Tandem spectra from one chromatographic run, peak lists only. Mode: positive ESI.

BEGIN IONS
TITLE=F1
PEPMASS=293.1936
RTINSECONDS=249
107.085 11
111.065 13
114.094 11
120.079 16
124.119 15
139.041 13
139.060 12
147.115 11
156.136 14
157.060 12
163.042 15
175.137 12
182.082 13
184.129 12
193.077 12
193.118 15
194.083 14
198.121 14
199.187 13
202.126 13
207.131 14
211.127 16
211.931 12
212.095 33
213.099 13
220.082 13
230.105 100
239.107 19
248.115 31
249.115 18
249.227 16
257.118 14
262.112 11
266.127 14
275.209 12
290.066 13
END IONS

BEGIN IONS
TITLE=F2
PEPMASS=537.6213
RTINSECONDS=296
85.042 14
112.090 22
136.077 25
147.077 12
152.149 18
154.055 17
175.116 14
183.120 17
186.163 13
189.120 12
190.096 18
197.158 13
201.123 100
201.164 12
202.120 24
209.096 18
214.194 13
241.119 14
266.168 20
279.091 13
290.750 12
312.157 14
317.212 13
326.182 20
355.269 16
380.143 26
383.268 12
405.207 34
412.308 13
448.995 13
466.768 13
490.750 13
495.154 14
514.822 13
518.288 17
520.335 15
END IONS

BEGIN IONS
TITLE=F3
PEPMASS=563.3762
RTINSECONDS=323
96.045 9
113.032 9
114.058 10
115.957 10
132.970 10
139.039 10
164.931 10
177.058 12
181.104 14
200.055 9
211.149 9
223.073 9
229.069 9
229.159 9
234.194 10
235.159 10
247.208 12
251.139 9
254.140 9
257.099 9
270.033 10
273.014 10
306.290 11
307.756 10
312.180 9
324.819 10
347.156 9
356.856 9
389.136 9
393.177 9
465.259 9
466.240 11
482.340 13
491.142 9
535.364 9
563.376 100
END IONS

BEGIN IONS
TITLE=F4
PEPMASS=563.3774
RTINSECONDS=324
65.896 13
93.057 15
95.085 20
101.059 14
129.104 12
136.073 11
137.061 11
157.090 15
161.129 23
167.067 15
173.076 14
184.134 13
189.128 13
215.167 18
221.159 15
245.071 11
247.166 11
252.155 12
257.169 15
273.974 13
345.004 15
353.227 15
373.078 12
387.721 13
400.244 11
419.341 12
433.320 12
439.329 12
440.333 12
447.739 12
448.164 12
467.177 13
493.943 13
531.265 12
546.274 12
563.374 100
END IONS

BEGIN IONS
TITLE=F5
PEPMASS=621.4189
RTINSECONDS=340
110.070 14
162.092 8
173.103 12
175.109 9
185.161 10
189.120 14
197.103 10
211.087 11
212.238 8
251.120 11
252.104 10
269.955 11
292.131 8
294.180 13
313.059 8
328.225 11
340.221 10
352.913 12
363.030 10
391.339 11
397.272 10
397.363 10
403.085 13
407.869 11
415.767 9
431.180 11
442.246 8
463.254 10
468.901 9
479.228 10
519.311 9
540.020 11
547.139 9
555.039 9
565.329 8
621.418 100
END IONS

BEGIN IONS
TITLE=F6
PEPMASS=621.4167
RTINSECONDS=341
135.000 11
143.114 12
159.086 14
185.131 10
186.135 11
211.153 12
215.126 12
226.908 13
265.158 12
268.145 12
279.130 11
315.193 11
322.170 10
345.188 14
357.145 15
357.232 14
358.868 12
375.875 10
382.929 11
394.163 12
396.012 10
418.373 11
430.111 17
430.206 11
439.195 13
440.279 17
464.079 15
468.230 13
474.946 11
501.015 12
504.277 12
530.271 10
552.270 12
562.241 12
618.074 10
621.417 100
END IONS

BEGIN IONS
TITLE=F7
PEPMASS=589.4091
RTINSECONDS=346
99.100 13
124.085 12
133.103 13
134.096 13
155.202 13
164.944 12
173.128 13
175.064 11
180.102 100
180.895 14
191.175 12
204.198 14
205.154 16
218.157 12
220.170 12
224.173 12
228.119 16
231.137 13
253.007 14
253.096 12
293.209 13
303.165 19
315.271 13
327.231 13
329.089 13
332.176 13
343.164 15
358.273 12
363.305 12
373.247 14
401.152 12
413.051 12
421.346 15
423.358 12
460.801 13
494.098 12
END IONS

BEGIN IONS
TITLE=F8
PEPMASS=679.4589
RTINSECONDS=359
97.106 14
110.072 11
121.086 13
157.132 12
184.069 11
201.126 13
229.180 11
244.128 12
253.133 11
265.132 12
287.084 11
313.203 12
337.230 17
337.768 11
343.152 12
353.200 13
361.029 13
361.215 11
372.207 12
391.173 12
396.748 15
403.723 11
419.150 11
453.186 11
477.245 14
549.251 11
569.305 14
574.820 12
594.153 12
615.250 11
620.305 11
639.985 11
643.298 13
677.537 13
677.858 13
679.460 100
END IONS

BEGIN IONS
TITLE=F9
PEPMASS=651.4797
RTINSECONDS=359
84.078 11
164.918 9
181.106 12
188.115 13
208.131 11
213.110 8
223.067 14
223.956 9
227.129 12
239.178 9
249.155 10
258.107 9
261.153 10
262.083 13
266.792 10
281.270 11
289.135 9
290.865 15
292.056 12
298.983 12
300.935 8
328.167 11
331.130 9
332.209 10
337.235 100
338.241 48
366.922 9
399.223 10
414.252 9
427.094 9
431.245 11
502.292 11
521.183 12
560.277 9
567.225 10
649.225 9
END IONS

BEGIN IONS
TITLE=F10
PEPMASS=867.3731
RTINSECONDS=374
253.124 4
413.258 5
453.168 100
454.171 35
454.266 4
455.168 15
456.170 8
697.041 4
724.329 5
783.544 4
END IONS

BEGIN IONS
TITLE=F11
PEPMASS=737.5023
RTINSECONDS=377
164.926 9
183.019 9
191.115 10
223.005 11
226.953 10
250.135 12
261.141 13
267.127 9
297.133 12
310.258 10
343.134 9
345.177 9
362.950 9
365.101 9
381.896 10
390.278 14
392.161 10
399.322 14
414.272 10
421.285 12
428.196 9
436.459 11
437.204 9
455.313 11
502.894 9
515.038 12
570.141 11
573.168 12
577.096 9
577.832 10
607.064 9
621.063 9
696.099 12
734.803 11
735.560 9
737.501 100
END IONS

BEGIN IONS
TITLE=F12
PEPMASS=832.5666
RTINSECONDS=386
133.082 7
161.083 7
173.128 7
184.053 7
196.023 7
198.046 7
290.058 7
299.257 27
299.295 6
300.259 13
303.349 6
357.279 7
363.229 6
367.146 6
381.227 7
422.263 13
423.268 11
427.800 7
437.123 6
437.194 79
437.259 13
438.193 45
439.205 9
440.195 7
440.276 100
441.215 8
441.272 34
442.289 9
444.124 6
481.326 7
514.775 7
539.252 6
661.820 7
672.376 8
721.408 7
792.984 6
END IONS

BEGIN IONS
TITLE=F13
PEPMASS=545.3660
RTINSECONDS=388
97.067 14
111.105 12
112.992 12
125.060 11
132.098 11
164.923 10
184.072 13
224.975 10
235.068 10
245.155 11
259.051 9
277.181 10
279.151 10
286.128 12
297.178 10
321.179 10
327.070 12
337.246 15
338.101 11
342.075 12
357.206 13
357.285 11
361.139 14
390.089 11
399.664 10
433.288 12
437.178 13
445.190 11
447.261 10
447.304 10
455.207 13
466.258 12
471.050 10
504.340 10
518.143 10
545.366 100
END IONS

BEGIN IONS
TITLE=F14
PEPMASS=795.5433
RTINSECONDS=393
104.105 11
107.085 13
111.002 12
118.097 12
141.017 9
232.105 13
250.176 10
262.141 10
268.158 12
282.943 10
311.155 12
314.154 10
317.294 10
320.172 9
320.250 12
322.274 11
337.253 13
380.165 9
401.060 11
401.172 12
467.245 11
485.274 13
495.062 8
501.384 9
515.982 11
542.332 9
559.685 9
571.105 10
574.082 9
587.183 9
626.022 10
654.535 10
660.453 11
704.241 10
707.056 9
795.539 100
END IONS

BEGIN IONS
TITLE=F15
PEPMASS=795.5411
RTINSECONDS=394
84.042 9
136.073 12
192.958 9
215.143 10
224.024 8
264.169 14
292.216 11
327.206 9
337.089 12
337.162 10
363.166 9
379.278 9
381.251 12
408.294 9
409.302 10
433.001 12
441.243 10
485.225 12
490.199 9
519.360 13
521.233 9
527.249 9
577.034 10
582.207 11
599.018 11
609.205 12
620.968 9
629.348 9
662.993 10
677.190 9
696.932 12
736.037 16
742.138 9
755.383 11
775.583 9
795.540 100
END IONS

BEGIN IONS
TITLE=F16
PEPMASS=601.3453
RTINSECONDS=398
104.108 13
121.118 8
123.040 10
129.102 12
140.067 14
153.052 9
154.915 9
166.102 11
211.058 9
215.138 9
233.118 9
241.091 12
280.970 9
285.164 8
286.027 8
301.176 8
321.177 8
322.179 9
323.160 100
324.165 15
324.211 9
325.181 8
331.141 8
336.152 9
346.193 10
361.185 9
377.206 8
398.933 8
434.244 9
435.106 9
449.250 8
491.005 9
491.120 8
498.149 9
526.296 9
555.315 8
END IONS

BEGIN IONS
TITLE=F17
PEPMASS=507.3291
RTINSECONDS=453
104.107 11
107.088 12
125.001 14
140.073 12
142.096 12
155.003 14
155.068 15
156.073 12
157.067 12
163.927 12
171.063 27
176.995 13
191.107 12
227.202 14
240.093 12
255.128 11
277.215 17
279.128 14
281.197 10
291.073 11
292.203 12
350.267 11
366.109 13
373.325 18
381.190 16
385.190 12
420.952 15
421.226 12
435.256 11
447.295 15
449.247 15
483.346 10
488.314 12
502.370 11
504.359 11
507.329 100
END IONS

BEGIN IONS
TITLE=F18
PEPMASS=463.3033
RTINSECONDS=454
87.055 16
115.075 12
118.073 16
123.114 15
127.037 12
128.066 11
136.044 21
142.061 15
151.076 16
152.093 12
159.117 12
165.054 12
165.087 14
169.096 15
200.095 19
203.178 12
205.115 12
207.155 11
211.065 14
216.143 12
217.158 14
219.140 12
223.101 17
224.144 12
237.106 12
288.123 16
294.322 11
312.321 14
329.174 13
338.157 12
366.771 18
444.357 13
445.137 15
460.385 13
461.298 11
463.304 100
END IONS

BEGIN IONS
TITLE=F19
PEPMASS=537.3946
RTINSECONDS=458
107.090 7
109.098 8
119.084 8
131.069 20
141.060 7
145.088 28
145.109 9
146.090 8
150.135 7
155.012 17
164.998 7
165.161 9
215.016 7
221.107 7
235.135 7
249.165 7
253.068 7
265.259 8
266.244 7
276.781 10
289.126 7
303.150 7
323.263 7
339.281 9
340.287 7
344.244 9
354.353 7
356.316 10
361.959 11
391.217 7
393.465 7
397.395 7
441.198 8
477.229 7
535.314 7
537.393 100
END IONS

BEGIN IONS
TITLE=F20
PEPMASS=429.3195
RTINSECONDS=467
54.940 3
103.057 3
107.075 3
112.997 3
123.118 2
132.103 2
135.120 2
137.100 2
146.105 2
153.146 2
164.128 3
165.087 3
166.100 2
171.141 3
177.098 3
179.143 3
181.126 2
242.282 3
250.862 2
251.048 2
259.144 3
283.104 2
302.185 2
324.337 2
327.075 4
330.140 3
335.679 2
348.903 3
372.269 2
378.342 2
383.424 2
390.321 4
411.651 3
426.249 4
427.260 2
429.317 100
END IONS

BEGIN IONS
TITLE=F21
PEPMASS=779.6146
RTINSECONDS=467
102.057 9
171.120 9
173.134 9
184.075 8
191.190 8
226.154 10
249.121 10
284.893 9
287.159 8
293.182 9
305.904 11
314.154 8
319.227 22
321.190 9
321.239 100
322.245 33
323.258 35
325.218 9
378.269 9
396.915 8
402.144 8
411.224 9
429.242 10
443.238 9
477.772 12
482.280 8
499.340 9
537.393 10
539.420 8
545.420 10
546.651 8
601.270 8
777.258 9
777.402 8
777.529 22
777.603 9
END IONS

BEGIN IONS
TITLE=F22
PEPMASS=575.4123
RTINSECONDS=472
120.967 13
145.090 13
148.087 10
176.988 11
181.102 12
184.070 11
209.125 10
213.169 12
227.106 15
233.188 10
239.213 13
242.282 10
247.039 17
265.044 47
267.118 11
287.162 12
288.116 13
295.181 15
297.236 35
298.237 10
303.230 12
310.995 12
313.274 11
314.276 28
331.189 10
340.195 14
395.226 14
432.978 12
460.247 11
506.307 11
507.359 13
513.336 12
521.316 10
573.326 10
573.341 17
575.413 100
END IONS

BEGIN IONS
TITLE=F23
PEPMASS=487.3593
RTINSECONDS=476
121.073 7
136.935 8
149.056 7
150.986 7
155.056 5
155.105 7
176.078 7
176.112 8
179.077 9
184.069 7
200.053 6
211.128 8
217.005 6
224.876 9
228.134 6
233.088 5
242.285 10
257.132 7
258.271 5
260.942 7
315.183 7
318.985 6
338.200 7
358.236 5
371.173 5
383.160 6
388.258 8
392.264 9
409.376 5
410.269 7
417.752 6
425.269 7
427.229 8
475.203 8
481.533 5
487.360 100
END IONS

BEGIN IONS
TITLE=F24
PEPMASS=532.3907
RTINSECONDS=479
89.008 21
108.087 21
117.094 15
132.060 15
143.016 100
157.095 16
161.026 23
164.006 15
175.141 14
176.065 14
177.100 15
187.062 17
213.102 13
239.050 14
247.129 16
251.086 15
263.204 15
277.254 16
281.170 17
289.193 20
309.188 13
327.027 14
329.217 49
330.221 21
333.254 14
336.192 14
338.200 17
351.209 15
365.196 22
367.272 20
390.211 14
403.173 14
470.811 13
490.007 14
529.394 13
532.391 98
END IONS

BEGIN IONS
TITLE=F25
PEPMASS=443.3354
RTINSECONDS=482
91.053 9
97.065 9
97.106 11
107.086 8
109.107 10
111.084 9
118.091 9
121.106 8
135.118 9
143.084 8
149.133 10
151.116 9
151.143 9
156.016 12
175.049 7
175.154 11
176.155 11
177.164 8
213.120 10
227.148 7
229.202 8
229.223 7
239.182 7
263.192 8
284.209 7
321.237 8
351.276 7
371.254 9
383.125 10
384.340 8
389.290 9
399.240 8
414.144 8
440.351 9
441.316 7
443.334 100
END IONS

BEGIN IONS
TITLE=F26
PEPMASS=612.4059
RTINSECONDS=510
110.037 13
115.079 19
116.970 14
117.092 15
137.075 13
139.030 13
144.072 18
159.100 23
187.084 16
205.029 12
242.133 16
261.038 16
270.017 12
280.108 12
288.211 12
313.309 14
329.227 15
331.210 14
334.212 12
336.246 24
343.304 15
387.229 13
429.263 12
446.332 14
447.222 12
447.310 17
448.230 25
448.291 14
451.817 12
496.311 12
500.271 12
505.343 16
549.318 12
552.384 20
588.461 13
612.405 100
END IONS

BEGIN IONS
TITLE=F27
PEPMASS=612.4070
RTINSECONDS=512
102.075 28
117.088 18
133.106 22
175.132 16
193.881 16
206.134 14
215.141 19
231.165 17
233.180 23
269.052 22
269.249 17
271.119 18
273.697 15
279.227 17
284.279 16
291.140 17
291.219 15
296.185 21
309.670 15
319.173 16
321.243 19
329.241 15
333.293 15
339.341 16
350.263 17
365.234 19
379.205 15
447.274 17
465.340 19
518.482 23
563.380 21
577.742 17
609.311 39
610.313 34
610.404 15
612.403 100
END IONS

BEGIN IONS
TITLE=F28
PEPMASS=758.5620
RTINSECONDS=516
86.097 4
95.023 5
98.985 4
102.903 5
141.076 4
162.897 5
183.013 4
184.073 100
185.076 16
186.070 5
189.108 4
229.206 5
239.073 4
243.287 4
297.269 4
301.203 5
361.171 5
394.853 4
413.183 5
417.762 4
419.297 4
437.271 5
449.283 5
495.799 5
557.296 5
574.480 4
614.548 8
758.566 17
END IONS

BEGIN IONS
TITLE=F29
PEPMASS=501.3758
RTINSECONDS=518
102.069 13
111.086 14
121.066 12
141.062 14
151.078 12
167.075 15
167.108 18
169.044 11
179.026 14
179.071 27
181.090 12
196.066 15
197.082 26
203.114 13
211.095 14
212.965 11
216.101 12
222.044 11
223.062 11
224.057 12
225.141 11
229.162 11
230.123 10
231.125 11
239.055 11
241.073 22
258.174 11
292.107 11
337.176 10
348.204 15
359.218 12
360.142 12
417.332 10
425.276 10
439.149 13
501.374 100
END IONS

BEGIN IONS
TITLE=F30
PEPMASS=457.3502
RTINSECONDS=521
81.073 7
110.101 9
115.015 10
123.054 13
131.102 11
132.096 9
142.950 8
165.092 9
171.120 8
175.019 10
183.116 11
187.105 10
199.112 9
199.137 8
205.131 10
212.122 9
217.081 8
219.139 10
219.172 10
247.170 8
249.146 9
253.137 8
261.125 10
263.059 11
310.251 12
310.300 9
331.177 9
341.252 8
343.705 9
348.287 10
357.138 8
363.295 10
366.298 8
367.292 9
455.322 8
457.349 100
END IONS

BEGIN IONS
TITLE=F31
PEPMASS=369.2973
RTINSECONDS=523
81.070 21
95.084 9
98.115 14
109.102 13
119.084 13
135.110 14
150.849 11
175.145 12
177.079 10
187.154 7
199.120 10
200.100 11
201.088 11
202.993 9
203.021 11
207.140 10
211.208 9
214.118 11
214.159 9
255.711 13
260.125 11
267.267 9
269.269 13
275.272 10
282.168 11
282.281 9
296.969 9
303.236 10
305.296 7
323.177 10
324.326 83
325.328 34
326.279 9
330.324 10
339.216 11
369.298 100
END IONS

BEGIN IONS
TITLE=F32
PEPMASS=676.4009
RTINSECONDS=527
83.086 9
125.057 8
137.058 9
146.090 8
154.121 10
164.008 8
169.108 11
176.064 9
185.074 8
205.085 9
224.094 11
260.167 8
288.157 8
306.167 21
319.222 9
324.177 10
324.221 9
325.187 10
335.146 9
339.252 8
342.236 8
342.832 10
346.796 8
361.172 11
400.367 12
437.218 8
537.485 24
556.359 8
559.308 8
560.361 9
616.384 8
620.358 9
625.618 11
630.645 9
663.607 12
676.402 100
END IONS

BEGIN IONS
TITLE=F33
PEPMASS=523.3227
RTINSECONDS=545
73.945 13
109.102 16
136.087 13
140.074 10
164.936 13
178.091 13
184.069 12
190.135 11
192.139 19
212.099 14
218.113 14
222.115 13
224.102 11
229.072 14
236.135 16
263.107 11
264.125 27
265.137 12
267.150 11
269.184 11
277.115 12
279.128 14
303.191 11
303.232 14
358.277 15
381.329 11
392.247 16
417.227 11
429.316 12
442.350 10
442.388 11
449.259 11
464.293 11
520.398 11
521.295 21
523.325 100
END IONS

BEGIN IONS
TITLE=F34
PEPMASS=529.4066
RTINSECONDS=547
89.006 24
113.060 12
115.021 8
116.021 8
143.015 11
184.887 8
193.060 11
207.074 13
214.011 12
218.122 9
219.171 10
222.960 7
223.112 13
223.240 9
229.000 8
231.044 9
295.040 10
301.156 8
319.262 10
324.128 11
325.160 9
336.250 9
354.288 10
357.154 7
363.299 8
377.267 8
377.329 7
400.261 10
413.241 8
417.227 11
432.940 9
445.060 9
455.266 8
504.380 9
526.374 9
529.407 100
END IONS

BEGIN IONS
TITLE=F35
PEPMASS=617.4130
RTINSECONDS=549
154.089 17
179.114 14
181.192 16
185.079 19
194.139 16
195.154 16
213.113 15
213.142 15
225.150 14
228.083 15
255.089 18
271.086 16
276.278 15
278.158 17
280.161 22
285.167 17
300.177 15
318.222 16
333.152 22
334.158 18
351.234 21
365.194 15
376.137 16
401.231 18
403.780 15
447.256 21
448.248 16
477.319 17
487.712 14
495.407 16
501.313 15
505.285 30
506.275 16
509.271 14
558.379 14
617.414 100
END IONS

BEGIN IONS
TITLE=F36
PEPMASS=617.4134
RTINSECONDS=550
85.031 16
133.089 15
157.086 15
164.151 16
181.157 20
199.128 15
209.070 19
227.093 16
227.177 17
239.086 16
245.124 16
251.142 16
269.154 18
293.173 15
305.160 15
311.159 15
328.246 20
335.125 20
338.251 16
341.209 21
341.788 18
365.197 20
375.155 19
381.298 15
396.272 19
417.272 21
447.323 22
460.259 18
480.312 15
505.237 15
505.283 28
506.289 15
589.417 20
615.366 21
615.455 19
617.412 100
END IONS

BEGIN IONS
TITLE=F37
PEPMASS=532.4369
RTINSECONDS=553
89.004 74
104.052 73
124.937 80
143.015 94
151.069 56
160.915 70
200.863 65
203.103 63
211.064 53
221.168 69
222.886 88
239.120 59
242.842 55
261.182 59
311.204 53
329.213 59
339.184 71
346.989 57
359.192 65
371.226 62
389.300 62
399.203 53
416.294 59
421.175 55
423.197 70
435.251 57
473.334 74
492.235 59
497.395 59
499.241 69
501.807 67
507.277 77
529.352 74
529.412 100
529.466 60
530.346 66
END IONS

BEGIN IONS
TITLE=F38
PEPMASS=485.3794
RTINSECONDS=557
81.064 6
125.093 9
162.026 7
172.919 6
185.887 7
191.069 6
200.202 7
203.157 5
205.188 6
207.049 6
223.098 5
233.191 8
257.164 7
257.224 6
260.121 5
270.203 4
283.271 5
298.795 7
336.320 8
341.297 14
347.197 5
349.134 5
357.015 8
359.038 7
367.110 5
380.321 9
403.134 5
439.280 5
441.474 6
443.255 6
443.347 5
470.393 7
483.228 5
483.340 14
483.380 5
485.380 100
END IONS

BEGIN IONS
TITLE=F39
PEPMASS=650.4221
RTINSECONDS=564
102.067 20
112.862 14
117.097 17
175.138 14
200.092 14
221.160 28
244.164 18
256.090 14
261.080 15
291.093 15
335.176 14
339.257 14
345.170 15
353.945 14
354.273 15
396.272 21
437.253 16
439.288 18
456.299 20
458.309 14
474.333 15
478.284 21
479.255 20
508.393 24
510.447 16
540.308 19
568.424 34
568.483 15
569.418 22
569.560 21
590.402 100
591.403 56
613.444 14
614.355 15
621.396 14
650.423 90
END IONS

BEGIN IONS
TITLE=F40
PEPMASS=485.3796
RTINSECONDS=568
109.099 7
197.072 8
197.137 8
199.022 10
202.091 8
207.075 13
212.076 13
227.202 10
228.159 9
231.108 10
254.220 8
264.234 14
272.256 12
276.282 11
296.288 10
314.221 8
317.163 10
336.273 8
341.307 9
351.186 11
355.214 10
361.302 7
376.180 8
377.204 10
389.262 13
391.155 10
421.364 8
427.239 11
427.305 9
437.299 14
440.322 10
446.236 12
460.376 18
482.525 9
483.338 8
485.381 100
END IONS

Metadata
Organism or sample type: Mus musculus
MS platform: maXis
Method: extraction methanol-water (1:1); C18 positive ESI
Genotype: specific pathogen free
Extract: methanol-water (1:1)
Sex: female
Health: healthy
Data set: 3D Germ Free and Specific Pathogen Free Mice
